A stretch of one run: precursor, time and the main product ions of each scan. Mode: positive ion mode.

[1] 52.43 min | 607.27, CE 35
363.16 : 8
395.19 : 100
396.28 : 6
547.23 : 13
575.19 : 4
579.25 : 15

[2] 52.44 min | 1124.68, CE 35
995.65 : 6
1038.58 : 3
1066.52 : 100
1096.58 : 4
1106.62 : 23

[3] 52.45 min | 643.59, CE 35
265.02 : 7
431.34 : 30
437.23 : 5
477.13 : 5
478.23 : 16
583.47 : 8
587.00 : 8
615.50 : 8
625.22 : 100
627.07 : 7

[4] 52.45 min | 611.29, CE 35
195.20 : 14
369.17 : 12
397.20 : 32
398.21 : 66
399.21 : 78
438.04 : 10
448.15 : 22
449.22 : 84
450.16 : 100
579.27 : 40

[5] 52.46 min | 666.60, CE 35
311.42 : 20
500.21 : 100
501.23 : 29
521.11 : 26
539.19 : 32
553.40 : 27
593.23 : 20
622.70 : 23
635.31 : 21
648.33 : 25

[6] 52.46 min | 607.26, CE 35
363.22 : 8
395.21 : 100
396.27 : 7
519.33 : 2
547.25 : 14
575.29 : 2
579.24 : 12

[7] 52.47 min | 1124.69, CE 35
995.75 : 5
1038.49 : 5
1066.55 : 100
1096.72 : 4
1106.65 : 25

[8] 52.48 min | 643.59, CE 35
192.98 : 11
431.14 : 55
449.98 : 19
478.12 : 32
486.35 : 10
512.54 : 10
599.12 : 12
624.76 : 45
625.38 : 100
626.50 : 36

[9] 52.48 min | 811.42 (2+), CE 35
666.13 : 11
680.24 : 39
680.87 : 8
722.75 : 11
736.87 : 100
788.47 : 17
793.56 : 8
1164.46 : 8
1165.54 : 16
1222.55 : 7

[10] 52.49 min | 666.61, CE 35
313.06 : 38
355.24 : 24
371.51 : 19
407.32 : 34
499.51 : 44
501.65 : 100
552.79 : 27
633.34 : 18
652.49 : 20
657.51 : 18

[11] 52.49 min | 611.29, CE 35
195.13 : 14
367.20 : 11
397.22 : 41
398.20 : 62
399.21 : 73
437.19 : 14
448.29 : 29
449.23 : 72
450.19 : 100
579.30 : 43

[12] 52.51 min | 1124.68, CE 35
864.54 : 2
995.57 : 7
1038.54 : 3
1066.48 : 100
1096.55 : 4
1106.59 : 25

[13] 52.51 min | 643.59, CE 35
337.36 : 6
413.18 : 7
430.82 : 7
431.47 : 20
432.39 : 6
449.11 : 7
478.07 : 18
607.22 : 8
615.27 : 7
625.31 : 100

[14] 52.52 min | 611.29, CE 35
195.11 : 16
367.25 : 12
397.20 : 41
398.24 : 68
399.22 : 70
438.17 : 12
448.20 : 24
449.18 : 67
450.20 : 100
579.37 : 35

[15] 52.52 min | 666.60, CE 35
398.32 : 34
461.22 : 35
499.89 : 45
500.68 : 100
521.47 : 34
540.35 : 31
553.50 : 55
646.88 : 65
649.01 : 53
657.84 : 63

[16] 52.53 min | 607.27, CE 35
363.16 : 7
395.16 : 100
396.19 : 5
547.24 : 6
575.21 : 3
579.22 : 6

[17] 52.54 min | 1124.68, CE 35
995.51 : 6
1038.48 : 4
1066.47 : 100
1096.57 : 3
1106.59 : 24

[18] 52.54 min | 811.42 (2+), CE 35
666.39 : 11
680.25 : 45
680.88 : 11
722.73 : 11
736.91 : 100
737.89 : 6
788.53 : 19
793.53 : 13
1165.50 : 15
1222.57 : 6

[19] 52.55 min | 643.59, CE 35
195.22 : 6
295.35 : 5
431.15 : 35
478.10 : 31
479.19 : 10
512.29 : 9
608.44 : 11
615.41 : 7
625.29 : 100
626.23 : 9

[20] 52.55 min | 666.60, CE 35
337.64 : 26
410.23 : 61
473.27 : 40
500.73 : 86
502.09 : 100
522.29 : 21
585.26 : 26
617.74 : 34
639.40 : 20
657.07 : 32

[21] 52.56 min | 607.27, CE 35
363.22 : 8
395.18 : 100
396.25 : 7
547.24 : 5
579.27 : 5

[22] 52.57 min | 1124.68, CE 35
995.62 : 5
1038.66 : 4
1066.55 : 100
1096.60 : 3
1106.59 : 23

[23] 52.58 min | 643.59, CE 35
430.17 : 10
431.12 : 36
432.29 : 7
450.40 : 7
478.26 : 14
520.14 : 9
615.28 : 8
625.25 : 100
626.24 : 10
634.21 : 9

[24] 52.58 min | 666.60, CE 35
333.37 : 14
336.95 : 16
491.77 : 13
500.70 : 100
501.53 : 80
537.46 : 21
553.29 : 53
617.09 : 15
648.30 : 21
658.08 : 30

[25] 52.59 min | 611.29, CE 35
195.19 : 13
366.31 : 13
397.17 : 34
398.20 : 81
399.26 : 80
438.12 : 16
448.26 : 30
449.19 : 81
450.17 : 100
579.29 : 29

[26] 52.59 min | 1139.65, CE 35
1010.52 : 5
1053.48 : 3
1081.56 : 100
1082.68 : 2
1111.62 : 3
1121.53 : 42

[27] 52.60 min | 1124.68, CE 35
995.57 : 8
1038.61 : 4
1066.53 : 100
1067.60 : 2
1096.62 : 3
1106.56 : 24

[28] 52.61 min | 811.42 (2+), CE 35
666.15 : 9
680.23 : 53
680.98 : 13
723.02 : 16
736.91 : 100
788.25 : 15
793.55 : 14
1066.46 : 10
1165.50 : 18
1222.55 : 9

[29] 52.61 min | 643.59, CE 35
278.81 : 8
339.23 : 9
399.39 : 9
430.52 : 12
431.20 : 35
478.23 : 24
607.26 : 10
615.45 : 8
625.25 : 100
626.19 : 19

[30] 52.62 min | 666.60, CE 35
288.32 : 39
325.45 : 24
416.26 : 31
473.03 : 24
482.32 : 26
500.73 : 57
501.93 : 100
529.64 : 25
649.75 : 42
657.12 : 63

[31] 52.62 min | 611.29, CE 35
195.26 : 11
367.29 : 11
397.25 : 38
398.25 : 61
399.23 : 78
438.14 : 12
448.23 : 23
449.24 : 72
450.21 : 100
579.31 : 34

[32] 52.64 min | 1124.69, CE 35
995.65 : 6
1038.57 : 4
1066.53 : 100
1096.61 : 3
1106.62 : 24

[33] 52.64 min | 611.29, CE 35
236.18 : 9
367.19 : 9
397.15 : 33
398.20 : 60
399.17 : 75
438.18 : 9
448.15 : 22
449.14 : 66
450.14 : 100
579.25 : 29

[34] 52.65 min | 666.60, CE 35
287.31 : 26
413.34 : 24
434.49 : 22
447.35 : 24
500.12 : 27
501.03 : 100
502.09 : 35
563.86 : 23
610.43 : 30
648.35 : 49

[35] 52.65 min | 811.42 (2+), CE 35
666.21 : 14
680.20 : 50
681.09 : 15
722.75 : 13
736.77 : 100
737.47 : 29
788.30 : 15
789.06 : 9
793.57 : 10
1165.51 : 18

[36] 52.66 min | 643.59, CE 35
195.36 : 14
339.34 : 11
431.24 : 68
478.23 : 45
583.46 : 15
611.05 : 29
615.16 : 26
624.71 : 18
625.34 : 100
626.44 : 37

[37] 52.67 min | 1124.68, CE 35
864.56 : 3
995.57 : 7
1038.68 : 4
1066.50 : 100
1096.65 : 4
1106.60 : 23

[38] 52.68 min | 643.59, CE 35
376.08 : 5
429.36 : 13
430.81 : 30
431.51 : 18
449.80 : 11
478.01 : 23
607.11 : 5
611.46 : 7
625.28 : 100
626.34 : 21

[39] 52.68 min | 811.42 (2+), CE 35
666.05 : 15
680.11 : 54
680.94 : 9
722.68 : 15
736.64 : 100
737.44 : 18
788.11 : 18
1164.51 : 15
1165.52 : 12
1222.53 : 7

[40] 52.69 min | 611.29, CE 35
195.14 : 14
370.25 : 10
397.24 : 36
398.25 : 71
399.25 : 85
438.23 : 11
448.24 : 22
449.26 : 91
450.17 : 100
579.29 : 36

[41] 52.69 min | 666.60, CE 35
359.27 : 53
371.12 : 35
414.29 : 47
501.29 : 51
553.28 : 75
555.20 : 35
592.27 : 36
606.46 : 41
649.12 : 100
658.03 : 41

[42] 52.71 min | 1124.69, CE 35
995.56 : 6
1038.54 : 4
1065.50 : 7
1066.58 : 100
1096.74 : 4
1106.60 : 27

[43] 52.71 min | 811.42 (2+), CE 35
666.16 : 11
680.26 : 44
680.96 : 15
722.97 : 12
736.95 : 100
788.53 : 21
793.74 : 8
1164.57 : 7
1165.51 : 13
1166.51 : 6

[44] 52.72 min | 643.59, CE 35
337.90 : 27
413.13 : 22
430.83 : 27
431.49 : 52
432.16 : 19
478.21 : 34
511.27 : 20
615.20 : 20
625.21 : 100
626.01 : 25

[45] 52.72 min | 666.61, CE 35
339.04 : 11
391.21 : 10
501.45 : 100
504.30 : 11
584.40 : 17
607.29 : 15
610.14 : 30
633.20 : 11
648.57 : 46
657.27 : 14

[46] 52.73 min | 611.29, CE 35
366.26 : 14
397.22 : 38
398.23 : 79
399.21 : 93
437.22 : 14
438.20 : 13
448.26 : 25
449.24 : 90
450.29 : 100
579.37 : 38

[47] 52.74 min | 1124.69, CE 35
994.79 : 2
995.66 : 7
1038.61 : 3
1065.75 : 18
1066.60 : 100
1096.49 : 4
1105.93 : 3
1106.66 : 24

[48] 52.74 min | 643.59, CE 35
413.04 : 8
431.25 : 35
432.17 : 8
450.27 : 9
478.10 : 14
479.96 : 9
625.29 : 100
626.27 : 23
627.47 : 6
628.19 : 6

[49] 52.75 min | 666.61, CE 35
325.05 : 44
339.25 : 43
396.00 : 47
501.05 : 47
501.70 : 100
574.31 : 43
633.59 : 53
643.29 : 77
647.71 : 54
650.13 : 58

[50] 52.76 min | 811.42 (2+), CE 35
666.18 : 17
680.31 : 67
722.83 : 12
728.12 : 10
736.78 : 100
737.45 : 35
788.52 : 23
793.58 : 10
1165.52 : 24
1222.53 : 9

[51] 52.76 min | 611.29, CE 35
195.20 : 12
366.22 : 12
367.21 : 14
397.25 : 34
398.26 : 59
399.25 : 71
448.17 : 23
449.21 : 67
450.20 : 100
579.17 : 40

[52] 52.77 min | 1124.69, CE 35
864.41 : 2
995.51 : 9
1038.64 : 4
1065.96 : 23
1066.61 : 100
1096.62 : 4
1106.58 : 27

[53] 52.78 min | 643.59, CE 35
195.10 : 14
416.28 : 8
431.27 : 70
478.25 : 24
502.05 : 9
597.26 : 7
607.20 : 12
615.02 : 12
625.19 : 100
626.34 : 16

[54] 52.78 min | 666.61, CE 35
398.44 : 33
499.93 : 24
501.43 : 100
511.25 : 31
553.74 : 36
560.25 : 28
607.31 : 30
644.37 : 35
648.34 : 26
649.42 : 29

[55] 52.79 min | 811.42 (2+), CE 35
666.27 : 11
680.19 : 51
681.00 : 19
722.97 : 22
736.76 : 100
737.55 : 28
788.48 : 18
793.66 : 16
1164.50 : 9
1165.50 : 19

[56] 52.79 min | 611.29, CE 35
195.14 : 11
366.27 : 9
397.16 : 35
398.23 : 57
399.27 : 77
438.23 : 12
448.12 : 24
449.21 : 65
450.17 : 100
579.31 : 35

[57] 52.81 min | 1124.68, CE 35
864.51 : 2
994.84 : 3
995.67 : 6
1038.62 : 4
1065.76 : 19
1066.62 : 100
1096.57 : 5
1106.60 : 29

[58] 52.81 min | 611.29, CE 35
195.06 : 13
366.24 : 12
397.16 : 31
398.21 : 63
399.31 : 78
438.18 : 12
448.23 : 26
449.22 : 80
450.30 : 100
579.36 : 33

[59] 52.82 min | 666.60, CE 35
303.25 : 43
410.06 : 35
414.32 : 61
438.78 : 49
461.50 : 41
500.87 : 83
535.97 : 36
553.50 : 39
617.45 : 57
648.30 : 100

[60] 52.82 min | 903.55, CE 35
503.15 : 6
537.23 : 25
538.42 : 14
565.21 : 9
581.27 : 10
606.25 : 3
607.38 : 17
624.03 : 8
625.26 : 100
885.44 : 87

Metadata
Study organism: Spinacia oleracea
Mass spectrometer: LTQ-FT (Thermo Fisher Scientific)
Sample: tissue: leaf; cultivar: Nihon; organism: Spinacia oleracea
Dataset: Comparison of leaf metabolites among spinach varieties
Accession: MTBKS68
